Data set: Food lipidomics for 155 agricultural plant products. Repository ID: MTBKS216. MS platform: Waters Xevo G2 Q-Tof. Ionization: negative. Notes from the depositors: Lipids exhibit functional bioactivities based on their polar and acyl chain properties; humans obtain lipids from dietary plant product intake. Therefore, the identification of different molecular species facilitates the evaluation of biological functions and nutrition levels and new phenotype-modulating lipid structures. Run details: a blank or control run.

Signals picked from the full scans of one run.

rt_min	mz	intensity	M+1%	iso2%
0.09	141.865	6.4e2	-	-
0.10	206.973	6.4e2	-	-
0.11	182.920	6.6e2	-	-
0.12	322.712	6.9e2	-	-
0.13	195.903	6.7e2	-	-
0.14	189.856	7.0e2	-	-
0.14	132.869	6.0e2	-	-
0.14	141.868	7.9e2	-	-
0.17	210.951	6.5e2	-	-
0.17	160.842	8.1e2	-	-
0.18	189.858	7.6e2	-	-
0.19	219.846	7.0e2	-	-
0.22	168.886	8.5e2	-	-
0.25	146.965	4.8e3	-	-
0.25	178.842	2.4e3	-	-
0.27	180.840	1.3e3	-	-
0.27	129.977	5.8e2	-	-
0.28	176.843	2.0e3	-	-
0.30	132.864	8.7e2	-	-
0.35	189.858	8.4e2	-	-
0.35	134.865	6.3e2	-	-
0.35	132.868	5.8e2	-	-
0.36	168.886	1.2e3	-	-
0.38	160.842	1.2e3	-	-
0.38	219.844	7.3e2	-	-
0.38	143.865	6.7e2	-	-
0.40	180.924	8.1e2	-	-
0.41	134.864	8.8e2	-	-
0.41	132.867	7.8e2	-	-
0.45	141.867	1.0e3	-	-
0.46	189.859	7.4e2	-	-
0.47	168.888	9.7e2	-	-
0.49	134.864	5.9e2	-	-
0.51	320.718	6.6e2	-	-
0.54	180.840	1.1e3	-	-
0.55	214.881	7.6e2	-	-
0.57	189.858	6.7e2	-	-
0.58	125.866	6.4e2	-	-
0.59	180.840	7.8e2	-	-
0.59	214.878	5.8e2	-	-
0.60	197.809	9.6e2	-	-
0.60	210.950	7.8e2	-	-
0.61	162.839	6.7e2	-	-
0.61	109.041	6.4e2	-	-
0.63	168.888	9.3e2	-	-
0.64	143.865	6.1e2	-	-
0.65	141.869	1.0e3	-	-
0.65	219.848	6.3e2	-	-
0.67	322.717	6.6e2	-	-
0.68	210.949	7.1e2	-	-
0.69	178.978	7.3e2	-	-
0.71	219.852	6.4e2	-	-
0.72	162.838	7.9e2	-	-
0.74	189.859	7.9e2	-	-
0.75	293.178	7.3e2	-	-
0.75	320.712	5.7e2	-	-
0.76	189.858	1.0e3	-	-
0.78	132.869	5.7e2	-	-
0.79	180.839	8.5e2	-	-
0.81	180.843	9.4e2	-	-
0.82	189.860	9.9e2	-	-
0.84	187.862	1.5e3	-	-
0.84	341.047	9.9e2	-	-
0.85	109.041	6.1e2	-	-
0.87	214.882	6.4e2	-	-
0.90	210.950	6.2e2	-	-
0.92	187.860	1.2e3	-	-
0.92	176.844	1.2e3	-	-
0.92	210.953	6.7e2	-	-
0.92	189.861	7.8e2	-	-
0.93	178.842	2.2e3	-	-
0.96	141.868	8.4e2	-	-
0.98	210.948	1.1e3	-	-
0.98	132.869	6.3e2	-	-
1.03	141.865	8.6e2	-	-
1.04	109.040	5.7e2	-	-
1.04	210.952	7.8e2	-	-
1.07	214.881	8.3e2	-	-
1.08	143.866	7.7e2	-	-
1.09	160.843	7.3e2	-	-
1.10	162.838	7.4e2	-	-
1.15	144.881	7.2e2	-	-
1.15	160.840	7.7e2	-	-
1.18	214.878	1.4e3	-	-
1.18	189.859	9.6e2	-	-
1.19	178.845	1.4e3	-	-
1.19	141.865	6.1e2	-	-
1.20	178.977	6.1e2	-	-
1.20	109.042	6.2e2	-	-
1.21	160.843	9.1e2	-	-
1.25	189.860	9.6e2	-	-
1.25	180.839	9.0e2	-	-
1.26	168.888	1.1e3	-	-
1.27	160.845	6.4e2	-	-
1.28	219.848	6.3e2	-	-
1.29	210.947	7.1e2	-	-
1.31	214.877	1.0e3	-	-
1.32	141.870	9.6e2	-	-
1.32	160.842	8.3e2	-	-
1.33	189.856	1.1e3	-	-
1.35	180.840	8.4e2	-	-
1.36	197.805	6.3e2	-	-
1.36	214.882	7.0e2	-	-
1.37	134.865	6.0e2	-	-
1.37	160.845	6.8e2	-	-
1.37	164.835	5.9e2	-	-
1.40	144.879	6.7e2	-	-
1.41	170.881	6.7e2	-	-
1.43	109.043	6.4e2	-	-
1.45	187.861	1.6e3	-	-
1.45	214.882	1.2e3	-	-
1.46	189.859	8.7e2	-	-
1.47	160.841	9.9e2	-	-
1.48	142.883	5.8e2	-	-
1.52	219.848	7.5e2	-	-
1.53	144.880	6.0e2	-	-
1.54	107.031	6.2e2	-	-
1.55	325.183	5.9e2	-	-
1.57	221.844	6.6e2	-	-
1.58	109.041	1.0e3	-	-
1.58	341.048	6.9e2	-	-
1.60	214.881	5.9e2	-	-
1.61	160.843	9.6e2	-	-
1.65	168.885	8.7e2	-	-
1.68	214.882	7.9e2	-	-
1.69	176.844	1.7e3	-	-
1.69	168.888	8.5e2	-	-
1.70	187.860	1.4e3	-	-
1.71	320.720	6.3e2	-	-
1.72	189.861	8.2e2	-	-
1.74	176.843	1.4e3	-	-
1.80	197.806	7.9e2	-	-
1.81	485.283	1.6e4	34	-
1.81	221.844	6.4e2	-	-
1.85	160.841	9.5e2	-	-
1.85	219.847	7.6e2	-	-
1.85	191.019	7.1e2	-	-
1.86	176.843	1.7e3	-	-
1.86	168.891	6.4e2	-	-
1.87	214.881	6.9e2	-	-
1.88	189.861	9.4e2	-	-
1.89	180.840	1.2e3	-	-
1.90	136.053	6.5e2	-	-
1.92	122.893	7.6e2	-	-
1.92	219.843	6.6e2	-	-
1.93	214.882	6.0e2	-	-
1.97	146.878	6.2e2	-	-
1.98	180.839	1.7e3	-	-
1.98	219.845	1.1e3	-	-
1.99	189.855	8.2e2	-	-
1.99	197.809	8.6e2	-	-
2.00	109.041	8.2e2	-	-
2.01	142.881	6.6e2	-	-
2.01	221.840	5.7e2	-	-
2.04	160.843	9.7e2	-	-
2.05	168.886	6.1e2	-	-
2.06	160.842	7.3e2	-	-
2.07	141.869	8.0e2	-	-
2.12	221.843	5.9e2	-	-
2.12	320.719	6.2e2	-	-
2.13	197.805	8.8e2	-	-
2.14	195.813	8.3e2	-	-
2.14	197.810	9.1e2	-	-
2.15	176.843	1.5e3	-	-
2.16	550.350	1.3e3	-	-
2.17	610.372	1.5e4	35	8
2.21	627.357	7.9e2	-	-
2.21	662.337	6.4e2	-	-
2.24	221.840	6.1e2	-	-
2.25	322.709	5.8e2	-	-
2.25	168.887	6.5e2	-	-
2.26	160.843	1.1e3	-	-
2.27	187.862	1.0e3	-	-
2.28	143.864	7.4e2	-	-
2.31	197.809	9.6e2	-	-
2.31	168.890	7.8e2	-	-
2.32	221.843	6.3e2	-	-
2.33	199.805	7.2e2	-	-
2.33	109.037	7.2e2	-	-
2.34	129.019	6.5e2	-	-
2.35	141.867	7.7e2	-	-
2.35	160.843	1.1e3	-	-
2.35	143.867	5.7e2	-	-
2.36	320.716	6.4e2	-	-
2.37	176.844	1.5e3	-	-
2.38	168.887	8.6e2	-	-
2.38	162.838	8.1e2	-	-
2.41	189.857	8.7e2	-	-
2.42	180.842	1.3e3	-	-
2.42	197.810	8.4e2	-	-
2.43	162.840	9.0e2	-	-
2.43	189.859	7.7e2	-	-
2.45	257.822	7.4e2	-	-
2.47	109.040	7.3e2	-	-
2.50	189.855	6.5e2	-	-
2.50	219.846	1.4e3	-	-
2.51	214.880	7.4e2	-	-
2.51	189.861	1.1e3	-	-
2.52	195.812	1.1e3	-	-
2.53	197.808	1.8e3	-	-
2.55	219.844	8.9e2	-	-
2.58	141.870	9.2e2	-	-
2.59	189.859	7.5e2	-	-
2.60	197.809	1.1e3	-	-
2.60	168.888	6.3e2	-	-
2.60	141.867	1.0e3	-	-
2.61	221.845	6.3e2	-	-
2.63	187.862	9.4e2	-	-
2.63	320.717	6.4e2	-	-
2.64	162.838	1.0e3	-	-
2.66	180.843	7.9e2	-	-
2.66	141.870	5.7e2	-	-
2.66	180.840	1.1e3	-	-
2.66	221.842	7.6e2	-	-
2.69	219.848	1.0e3	-	-
2.69	191.021	6.1e2	-	-
2.69	197.808	1.7e3	-	-
2.69	141.867	6.4e2	-	-
2.70	219.845	1.1e3	-	-
2.70	199.808	8.2e2	-	-
2.71	195.811	1.3e3	-	-
2.71	221.844	7.4e2	-	-
2.72	199.805	8.6e2	-	-
2.73	339.917	6.8e2	-	-
2.74	221.840	8.2e2	-	-
2.75	162.842	7.8e2	-	-
2.76	176.844	1.7e3	-	-
2.77	160.843	1.1e3	-	-
2.78	141.869	6.3e2	-	-
2.81	221.843	8.5e2	-	-
2.82	320.719	6.2e2	-	-
2.83	221.841	8.2e2	-	-
2.83	219.844	1.5e3	-	-
2.84	197.809	1.6e3	-	-
2.86	197.811	1.2e3	-	-
2.87	199.805	7.2e2	-	-
2.87	109.041	6.7e2	-	-
2.88	197.808	1.5e3	-	-
2.90	144.880	7.4e2	-	-
2.90	320.716	5.7e2	-	-
2.91	187.862	1.0e3	-	-
2.91	219.848	9.8e2	-	-
2.92	189.860	8.0e2	-	-
2.94	162.839	8.7e2	-	-
2.96	178.842	2.7e3	-	-
3.01	187.859	9.1e2	-	-
3.02	255.825	6.8e2	-	-
3.04	160.841	7.6e2	-	-
3.04	221.846	7.4e2	-	-
3.07	221.841	8.0e2	-	-
3.10	199.805	8.9e2	-	-
3.10	187.860	7.0e2	-	-
3.11	178.844	2.2e3	-	-
3.11	195.810	1.2e3	-	-
3.14	160.841	8.3e2	-	-
3.14	257.819	6.1e2	-	-
3.15	187.863	7.2e2	-	-
3.15	189.861	5.9e2	-	-
3.16	144.880	9.3e2	-	-
3.16	322.716	6.9e2	-	-
3.19	197.810	1.1e3	-	-
3.20	219.845	7.7e2	-	-
3.20	255.824	6.4e2	-	-
3.20	109.039	7.9e2	-	-
3.20	221.844	7.3e2	-	-
3.20	160.839	7.0e2	-	-
3.21	320.715	6.2e2	-	-
3.23	221.841	8.9e2	-	-
3.23	195.809	8.2e2	-	-
3.24	199.811	6.7e2	-	-
3.27	109.040	8.5e2	-	-
3.28	199.805	7.2e2	-	-
3.28	195.812	1.2e3	-	-
3.29	219.843	9.1e2	-	-
3.31	221.845	8.7e2	-	-
3.31	160.843	7.5e2	-	-
3.32	180.840	1.4e3	-	-
3.32	107.023	6.4e2	-	-
3.33	297.867	6.2e2	-	-
3.36	283.266	7.4e2	-	-
3.37	320.720	9.4e2	-	-
3.39	187.861	5.9e2	-	-
3.40	320.713	6.9e2	-	-
3.41	199.806	6.8e2	-	-
3.42	134.037	6.5e2	-	-
3.43	144.881	6.4e2	-	-
3.44	221.843	9.2e2	-	-
3.45	219.844	9.7e2	-	-
3.46	189.854	6.5e2	-	-
3.48	144.880	6.2e2	-	-
3.48	320.718	6.6e2	-	-
3.52	160.842	7.6e2	-	-
3.52	257.819	7.3e2	-	-
3.53	189.860	5.7e2	-	-
3.54	219.846	1.4e3	-	-
3.54	195.811	1.0e3	-	-
3.55	197.808	1.5e3	-	-
3.55	221.840	7.6e2	-	-
3.56	109.036	6.4e2	-	-
3.56	199.802	8.9e2	-	-
3.57	221.844	8.5e2	-	-
3.57	189.855	8.0e2	-	-
3.58	162.838	8.6e2	-	-
3.60	109.042	5.9e2	-	-
3.63	320.716	8.0e2	-	-
3.64	109.038	7.6e2	-	-
3.65	219.842	9.5e2	-	-
3.65	176.841	1.6e3	-	-
3.66	243.896	9.7e2	-	-
3.66	322.713	7.6e2	-	-
3.68	197.807	1.1e3	-	-
3.68	221.843	1.1e3	-	-
3.71	255.823	6.5e2	-	-
3.75	322.713	5.9e2	-	-
3.75	136.050	6.2e2	-	-
3.82	322.712	6.6e2	-	-
3.82	195.810	8.3e2	-	-
3.82	243.903	7.0e2	-	-
3.84	199.801	8.4e2	-	-
3.85	221.848	5.8e2	-	-
3.85	180.840	1.2e3	-	-
3.86	219.845	1.4e3	-	-
3.87	197.807	1.6e3	-	-
3.87	176.841	1.3e3	-	-
3.88	160.841	7.6e2	-	-
3.91	162.838	8.9e2	-	-
3.97	261.893	1.1e3	-	-
4.00	195.810	1.1e3	-	-
4.01	221.843	7.0e2	-	-
4.04	199.807	6.6e2	-	-
4.05	221.840	7.6e2	-	-
4.05	195.813	6.6e2	-	-
4.05	255.821	6.8e2	-	-
4.06	320.719	5.9e2	-	-
4.07	219.844	1.1e3	-	-
4.08	160.843	7.5e2	-	-
4.08	322.713	6.6e2	-	-
4.09	162.843	5.8e2	-	-
4.14	221.844	6.8e2	-	-
4.14	142.882	6.2e2	-	-
4.16	219.845	1.2e3	-	-
4.18	176.843	2.0e3	-	-
4.18	162.835	7.7e2	-	-
4.21	180.840	1.4e3	-	-
4.21	219.843	1.3e3	-	-
4.24	197.811	1.4e3	-	-
4.24	195.812	1.3e3	-	-
4.24	257.818	6.7e2	-	-
4.25	322.719	1.1e3	-	-
4.25	318.711	7.3e2	-	-
4.28	199.804	8.1e2	-	-
4.31	221.843	1.1e3	-	-
4.35	180.843	1.1e3	-	-
4.40	142.881	6.2e2	-	-
4.42	195.809	7.2e2	-	-
4.46	195.808	7.2e2	-	-
4.47	322.712	6.1e2	-	-
4.49	320.715	5.7e2	-	-
4.52	144.882	7.5e2	-	-
4.54	255.824	6.6e2	-	-
4.58	195.812	1.1e3	-	-
4.59	197.808	1.3e3	-	-
4.59	109.041	9.0e2	-	-
4.61	221.843	8.9e2	-	-
4.62	195.809	9.4e2	-	-
4.66	144.884	7.6e2	-	-
4.67	581.528	3.6e3	42	-
4.67	573.499	8.3e2	-	-
4.68	219.843	8.3e2	-	-
4.68	598.517	2.6e3	36	12
4.68	571.497	1.4e3	-	-
4.68	199.806	7.3e2	-	-
4.69	195.813	8.7e2	-	-
4.70	572.508	7.5e2	-	-
4.70	109.039	6.2e2	-	-
4.70	573.505	5.9e2	-	-
4.70	322.721	5.8e2	-	-
4.71	109.042	5.8e2	-	-
4.75	219.847	1.3e3	-	-
4.77	109.041	8.7e2	-	-
4.81	109.042	5.9e2	-	-
4.82	219.843	8.3e2	-	-
4.82	162.842	8.0e2	-	-
4.83	221.843	8.7e2	-	-
4.84	255.821	5.8e2	-	-
4.86	197.807	1.1e3	-	-
4.86	139.007	8.6e2	-	-
4.88	320.716	6.6e2	-	-
4.88	109.039	1.1e3	-	-
4.89	219.841	8.0e2	-	-
4.89	195.812	7.8e2	-	-
4.91	243.902	5.7e2	-	-
4.92	199.802	5.8e2	-	-
4.93	109.039	6.2e2	-	-
4.95	197.811	1.1e3	-	-
4.95	221.842	6.7e2	-	-
4.97	144.881	6.1e2	-	-
4.98	255.824	6.2e2	-	-
4.98	109.041	1.2e3	-	-
4.99	180.840	1.5e3	-	-
